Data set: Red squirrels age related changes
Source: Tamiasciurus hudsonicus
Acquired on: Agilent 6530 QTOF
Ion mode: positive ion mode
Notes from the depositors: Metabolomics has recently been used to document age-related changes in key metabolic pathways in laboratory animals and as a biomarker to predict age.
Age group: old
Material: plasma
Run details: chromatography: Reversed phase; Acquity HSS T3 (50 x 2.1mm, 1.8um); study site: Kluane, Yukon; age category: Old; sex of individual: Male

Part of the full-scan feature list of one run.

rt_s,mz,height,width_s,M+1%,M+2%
1418,425.341,4.0e3,3,-,-
1419,567.373,5.4e3,6,36,-
1419,143.030,4.4e3,58,-,-
1419,181.123,5.1e3,5,-,-
1419,340.358,4.5e3,3,-,-
1419,323.294,4.3e3,3,-,-
1419,555.406,3.9e3,3,-,-
1419,362.340,3.6e3,3,-,-
1420,697.528,2.1e4,4,43,14
1420,357.250,1.1e4,4,44,-
1420,705.556,9.1e3,4,50,-
1420,182.970,8.1e3,39,-,-
1420,451.286,4.3e3,3,-,-
1420,727.536,4.2e3,3,-,-
1421,176.953,5.1e3,25,-,-
1421,877.729,4.3e3,23,-,-
1421,205.988,3.8e3,61,-,-
1421,933.782,6.7e3,22,65,-
1421,896.767,5.6e3,22,-,-
1422,167.010,6.0e3,41,-,-
1422,133.930,4.8e3,24,-,-
1422,188.979,4.1e3,41,-,-
1422,116.986,8.1e3,31,-,-
1422,935.741,7.2e3,20,61,-
1422,147.953,3.8e3,41,-,-
1423,608.466,2.2e4,4,38,10
1423,186.981,2.2e4,41,-,-
1423,630.450,6.4e3,4,-,-
1423,98.962,4.3e3,41,-,-
1423,484.292,3.9e3,3,-,-
1423,388.356,3.9e3,3,35,-
1423,323.710,3.2e3,4,-,-
1423,539.376,1.0e4,3,34,15
1423,214.988,4.5e3,43,-,-
1423,850.699,4.2e3,22,56,-
1423,855.733,3.5e3,23,-,-
1424,929.762,8.1e3,23,-,-
1424,911.778,3.3e3,22,-,-
1424,904.750,9.2e3,22,-,-
1424,142.990,7.9e3,41,-,-
1424,740.561,5.4e3,4,53,-
1424,437.360,4.0e3,4,-,-
1424,135.926,3.4e3,25,-,-
1424,581.449,3.3e3,5,-,-
1425,174.958,8.2e3,31,-,-
1425,173.961,9.3e3,63,-,-
1425,728.536,3.9e3,5,75,-
1426,750.542,7.9e3,4,56,24
1426,720.526,5.8e3,3,-,-
1426,113.976,3.7e3,42,-,-
1426,370.257,2.1e4,4,47,-
1426,379.245,8.1e3,4,53,-
1427,800.532,1.1e4,5,59,25
1427,492.408,6.9e3,4,-,-
1427,520.439,4.9e3,4,50,-
1427,475.377,4.5e3,3,-,-
1427,971.738,3.8e3,3,71,-
1427,636.456,3.4e3,4,47,-
1427,144.969,3.2e3,3,-,-
1427,778.539,1.8e4,5,53,-
1427,884.605,6.5e3,3,59,23
1427,139.983,3.5e3,42,-,-
1428,140.995,1.9e4,41,-,-
1428,159.982,8.2e3,46,18,-
1428,796.543,7.9e3,3,-,-
1428,743.571,1.3e4,4,48,17
1428,774.565,1.1e4,4,50,-
1428,657.506,9.3e3,6,43,15
1428,625.413,8.2e3,3,38,-
1428,380.267,7.1e3,3,49,-
1428,138.972,4.9e3,50,-,-
1429,370.355,4.6e3,8,-,-
1429,185.988,4.3e3,40,-,-
1429,731.572,4.2e3,4,56,-
1429,599.432,1.6e4,4,38,-
1429,897.758,8.9e3,22,65,-
1429,924.781,4.3e3,18,-,-
1429,925.759,3.5e3,22,-,-
1430,909.783,1.0e4,21,67,-
1430,930.765,6.1e3,22,-,-
1430,738.548,5.4e3,5,-,-
1430,894.749,3.3e3,22,-,-
1430,955.768,3.2e3,23,69,-
1430,849.697,6.6e3,22,-,-
1430,677.558,5.5e3,4,48,-
1430,923.761,4.9e3,15,-,-
1432,784.502,7.6e3,3,67,-
1432,559.396,7.5e3,2,78,-
1432,708.531,5.1e3,3,65,-
1432,373.245,4.9e3,4,48,-
1432,773.517,4.1e3,3,-,-
1432,755.029,3.8e3,2,40,-
1432,776.526,1.2e4,3,53,-
1432,741.553,9.4e3,3,-,-
1432,481.370,7.0e3,4,-,-
1432,769.506,5.5e3,3,67,54
1432,393.757,5.3e3,4,49,-
1432,454.339,4.1e3,5,-,-
1433,719.570,1.7e4,5,48,-
1433,762.561,3.9e3,5,-,-
1434,828.557,8.0e3,5,48,-
1434,620.491,1.9e4,3,44,20
1434,429.372,1.6e4,3,32,-
1434,189.638,1.0e4,3,23,-
1434,727.571,9.2e3,3,55,18
1434,442.321,8.7e3,2,56,-
1434,676.526,6.7e3,3,57,-
1434,627.340,5.0e3,6,48,-
1434,169.123,4.0e3,3,-,-
1434,800.578,3.8e3,3,62,-
1434,911.146,3.7e3,2,-,-
1434,299.296,3.5e3,2,-,-
1435,566.875,1.3e4,4,-,-
1435,649.329,1.2e4,5,39,50
1435,578.449,1.1e4,3,38,-
1435,322.679,1.1e4,4,40,-
1435,585.360,1.0e4,4,43,22
1435,575.363,1.0e4,3,60,-
1435,631.352,8.4e3,5,41,-
1435,313.691,6.7e3,5,46,-
1435,323.677,6.0e3,4,-,-
1435,434.143,5.3e3,4,33,-
1435,74.097,5.1e3,5,-,-
1435,576.860,4.7e3,4,-,-
1435,343.193,3.3e3,4,50,-
1435,839.570,1.9e4,3,103,-
1435,848.558,1.4e4,3,84,-
1435,688.332,4.2e3,3,-,-
1435,847.556,3.7e3,2,93,-
1435,294.179,3.7e3,6,-,-
1435,655.488,3.4e3,7,-,-
1436,831.575,1.9e4,3,104,-
1436,550.402,9.0e3,3,-,-
1436,823.578,1.4e4,3,103,-
1436,567.870,5.0e3,4,-,-
1437,805.556,2.0e4,9,30,-
1437,558.378,1.5e4,3,56,-
1437,815.580,1.0e4,3,108,-
1437,826.558,7.5e3,4,-,-
1437,672.339,5.6e3,4,51,-
1437,633.336,1.0e4,4,41,49
1437,615.362,8.0e3,3,39,16
1437,314.683,6.9e3,4,46,-
1437,550.882,5.3e3,3,67,-
1437,940.150,4.8e3,3,112,-
1437,626.328,4.3e3,4,-,-
1437,590.476,3.6e3,4,-,-
1437,562.451,3.4e3,5,54,-
1437,983.731,3.3e3,3,89,-
1438,742.540,1.6e4,4,44,14
1438,286.181,3.6e3,4,-,-
1438,752.523,9.8e3,5,46,-
1438,674.952,7.0e3,3,76,-
1438,682.949,4.5e3,4,72,-
1439,764.525,5.2e3,4,40,-
1439,715.575,8.4e3,5,49,16
1439,726.541,5.6e3,4,-,-
1439,613.250,4.2e3,5,44,-
1439,500.313,4.1e3,4,-,-
1439,769.556,3.5e3,7,39,-
1440,799.527,8.4e3,3,104,-
1440,826.541,7.7e3,7,57,32
1440,870.523,6.3e3,6,64,-
1440,502.330,6.3e3,4,27,-
1440,864.509,5.6e3,5,48,26
1440,419.740,5.3e3,5,48,-
1440,808.522,4.1e3,2,-,-
1440,809.012,4.0e3,4,58,34
1440,417.742,3.7e3,4,54,-
1440,738.512,1.4e4,4,48,18
1440,418.741,1.0e4,4,47,-
1440,760.499,5.4e3,4,54,-
1440,882.483,4.8e3,5,65,65
1440,921.482,4.0e3,6,76,38
1440,737.559,3.2e3,6,-,-
1441,860.496,8.4e3,6,56,55
1441,615.266,8.0e3,5,42,-
1441,702.545,6.9e3,4,-,-
1442,174.958,7.2e3,7,-,-
1442,724.529,3.8e3,3,-,-
1442,214.988,3.5e3,9,-,-
1442,671.574,1.9e4,4,50,17
1442,901.727,1.6e4,3,56,-
1442,905.757,1.6e4,4,62,28
1442,899.715,1.4e4,3,58,-
1442,903.740,8.6e3,3,47,-
1442,879.743,8.0e3,4,61,27
1442,897.757,5.1e3,4,64,-
1442,909.778,4.4e3,4,61,-
1442,929.758,4.4e3,4,73,43
1442,923.764,4.1e3,4,87,-
1442,133.930,3.6e3,7,-,-
1443,876.552,1.3e4,3,55,22
1443,167.009,5.6e3,9,-,-
1443,854.569,1.6e4,4,60,25
1443,810.565,1.5e4,3,53,22
1443,832.549,1.2e4,2,53,28
1443,589.249,4.9e3,4,36,-
1443,691.573,4.5e3,4,45,-
1444,476.315,5.0e3,5,29,-
1444,787.530,7.0e3,7,-,-
1444,749.036,6.3e3,5,85,-
1444,752.041,4.5e3,6,48,-
1444,759.551,3.8e3,6,-,-
1445,372.267,9.3e3,5,25,-
1445,793.546,5.8e3,7,-,-
1445,758.024,3.4e3,5,73,-
1445,381.250,8.7e3,6,24,-
1445,728.553,7.8e3,5,27,-
1445,776.577,6.8e3,4,62,-
1445,397.263,4.6e3,4,-,-
1446,400.764,2.2e4,5,49,-
1446,731.533,1.4e4,4,96,-
1446,798.503,1.4e4,4,61,-
1446,401.763,1.1e4,6,45,-
1446,379.252,5.5e3,6,51,-
1446,731.034,4.9e3,4,-,-
1446,728.029,4.4e3,4,57,54
1446,380.251,1.8e4,6,47,-
1446,399.762,5.7e3,6,-,-
1447,757.033,4.6e3,3,-,-
1447,381.751,4.0e3,6,53,-
1447,434.759,5.8e3,5,53,-
1447,788.527,5.7e3,7,-,-
1447,786.041,4.4e3,5,113,-
1447,795.519,3.6e3,7,59,-
1448,434.762,6.3e3,3,49,-
1448,671.574,3.7e3,4,-,-
1448,794.544,3.5e3,12,-,-
1449,790.537,1.5e4,3,54,-
1449,774.044,7.9e3,3,105,-
1449,777.049,4.3e3,3,126,-
1449,403.756,3.6e3,4,61,-
1449,825.538,1.0e4,4,116,-
1449,908.498,3.7e3,3,72,67
1449,886.509,3.6e3,3,-,-
1449,896.535,3.5e3,3,70,-
1449,526.327,3.4e3,3,29,-
1449,784.027,3.3e3,3,52,-
1450,825.542,1.2e4,5,103,-
1450,431.749,7.3e3,4,56,-
1450,361.167,6.0e3,3,30,41
1450,834.527,5.4e3,2,102,-
1450,707.546,4.2e3,3,31,-
1450,890.521,4.0e3,3,-,-
1450,432.747,3.8e3,4,42,-
1450,430.749,3.6e3,4,51,-
1450,816.545,6.5e3,4,77,-
1450,391.755,5.4e3,3,46,-
1450,503.334,4.4e3,10,24,-
1450,800.540,3.5e3,3,94,-
1450,804.034,3.5e3,5,-,-
1450,795.033,3.4e3,3,-,-
1451,764.525,1.1e4,4,51,-
1451,813.541,1.1e4,3,109,-
1451,822.529,6.2e3,3,104,-
1453,786.569,5.9e3,7,-,-
1454,801.540,1.8e4,6,99,-
1454,810.531,1.1e4,6,82,-
1454,788.537,9.0e3,6,98,-
1454,797.523,5.3e3,5,87,-
1454,803.045,4.3e3,9,-,-
1455,502.330,1.5e4,9,-,-
1455,337.167,8.7e3,9,20,40
1455,285.133,5.0e3,9,42,-
1455,406.741,4.1e3,7,44,-
1455,775.051,3.5e3,5,117,-
1455,776.041,3.2e3,6,-,-
1455,397.755,1.2e4,8,54,-
1455,419.749,1.1e4,11,46,-
1455,762.514,8.0e3,5,51,-
1455,420.749,5.7e3,10,55,-
1455,418.749,5.3e3,10,58,-
1455,792.039,5.0e3,9,-,-
1455,393.264,3.2e3,4,-,-
1456,751.574,1.6e4,4,48,15
1456,384.271,5.2e3,4,56,-
1456,866.521,5.1e3,6,50,25
1456,367.339,3.5e3,5,-,-
1456,615.263,9.6e3,6,45,24
1456,824.574,8.0e3,4,58,30
1456,173.962,6.4e3,9,-,-
1456,884.497,5.2e3,7,50,62
1456,846.554,4.2e3,3,-,-
1456,812.532,3.2e3,7,56,-
1457,794.566,1.5e4,5,52,-
1457,99.969,1.3e4,9,-,-
1457,182.969,5.4e3,9,18,-
1457,872.533,4.9e3,5,56,-
1457,716.557,4.9e3,4,-,-
1457,862.511,4.8e3,5,64,65
1457,167.009,4.0e3,8,-,-
1457,749.615,3.5e3,3,-,-
1457,923.498,3.4e3,9,72,37
1457,138.972,3.2e3,10,-,-
1457,145.954,1.7e4,9,-,-
1457,140.995,1.2e4,9,-,-
1457,816.549,9.0e3,8,65,31
1457,127.957,8.6e3,9,-,-
1457,101.965,5.7e3,9,-,-
1457,142.991,5.2e3,9,-,-
1457,159.983,5.2e3,9,19,-
1457,116.986,4.9e3,9,-,-
1457,174.958,4.3e3,8,-,-
1457,671.573,3.8e3,5,52,-
1457,369.353,3.8e3,6,32,-
1457,905.755,3.5e3,4,76,-
1457,899.709,3.2e3,5,-,-
1458,141.960,1.2e4,9,-,-
1458,385.754,6.5e3,3,51,-
1458,776.543,4.0e3,5,-,-
1458,126.987,3.7e3,6,-,-
1458,780.036,3.3e3,4,-,-
1458,763.544,4.7e3,3,48,-
1458,798.544,3.6e3,3,63,-
1459,792.552,2.0e4,5,50,-
1459,372.272,1.1e4,4,40,-
1459,404.762,4.2e3,6,57,-
1459,617.279,3.2e3,5,45,-
1459,504.345,3.8e3,5,-,-
1460,817.048,6.7e3,6,-,-
1460,813.542,1.1e4,5,94,-
1460,822.530,5.5e3,8,97,-
1460,788.547,3.2e3,5,-,-
1461,825.544,9.9e3,4,96,-
1461,835.029,5.0e3,4,71,35
1461,835.541,4.7e3,5,75,-
1461,430.750,3.3e3,4,54,-
1461,856.581,1.0e4,5,59,-
1461,431.750,5.8e3,4,-,-
1461,385.168,4.7e3,4,-,-
1462,739.574,2.2e4,3,-,-
1462,764.525,1.6e4,4,48,-
1462,854.567,1.6e4,4,55,-
1462,378.272,9.1e3,3,42,-
1462,781.047,3.3e3,3,59,-
1462,787.518,3.2e3,2,-,-
1462,423.767,9.4e3,5,42,-
1462,432.754,4.3e3,7,53,-
1462,704.566,3.6e3,3,-,-
1462,818.049,3.4e3,8,-,-
1463,814.546,8.5e3,6,70,-
1463,591.263,7.4e3,7,42,-
1463,823.532,6.0e3,7,71,-
1463,432.257,4.2e3,7,-,-
1463,478.330,1.5e4,7,26,7
1463,361.167,7.6e3,3,23,44
1463,812.554,4.0e3,5,-,-
1464,801.539,2.0e4,3,91,-
1464,811.027,9.0e3,3,53,16
1464,810.021,3.5e3,4,-,-
1465,740.524,6.8e3,3,51,-
1465,789.541,6.5e3,3,108,-
1465,720.555,5.1e3,2,43,16
1465,798.530,4.1e3,4,86,-
1470,716.524,1.1e4,4,48,-
1470,777.542,2.1e4,3,89,-
1470,770.571,1.6e4,4,47,-
1470,786.532,8.8e3,3,97,-
1470,854.569,5.8e3,4,56,-
1470,790.547,5.7e3,5,-,-
1470,407.751,5.6e3,5,53,-
1470,381.352,3.6e3,4,-,-
1470,408.749,3.4e3,4,-,-
1471,804.553,1.5e4,4,76,-
1471,478.330,1.3e4,4,30,-
1471,337.168,6.8e3,11,22,47
1471,407.748,6.3e3,4,47,-
1471,591.263,5.9e3,4,47,-
1471,406.750,4.1e3,4,40,-
1471,420.260,4.0e3,4,53,-
1471,789.538,3.2e3,6,-,-
1471,125.986,2.1e4,5,5,-
1471,792.583,1.9e4,4,52,23
1471,184.985,1.2e4,4,7,40
1471,168.982,1.1e4,4,-,-
1471,145.954,6.0e3,5,13,-
1471,754.570,5.5e3,5,58,-
1471,814.566,5.0e3,3,-,-
1471,99.969,4.8e3,5,-,-
1471,140.995,4.5e3,4,-,-
1471,406.746,4.2e3,5,40,-
1471,127.957,3.3e3,4,-,-
1472,143.959,1.5e4,4,-,-
1472,802.550,1.3e4,3,95,-
1472,84.960,9.2e3,4,-,-
1472,812.035,5.7e3,4,-,-
1472,743.603,4.7e3,4,49,-
1472,141.959,4.7e3,4,-,-
1472,827.555,8.2e3,3,104,-
1472,836.543,4.9e3,3,82,-
1472,361.167,4.7e3,3,21,39
1472,772.582,4.3e3,5,44,-
1472,432.757,4.0e3,4,-,-
1472,821.587,3.4e3,4,-,-
1473,766.541,2.0e4,4,46,-
1473,768.573,1.4e4,4,46,-
1473,815.558,8.3e3,4,90,-
1473,730.576,6.0e3,4,53,28
1473,824.545,4.2e3,4,103,-
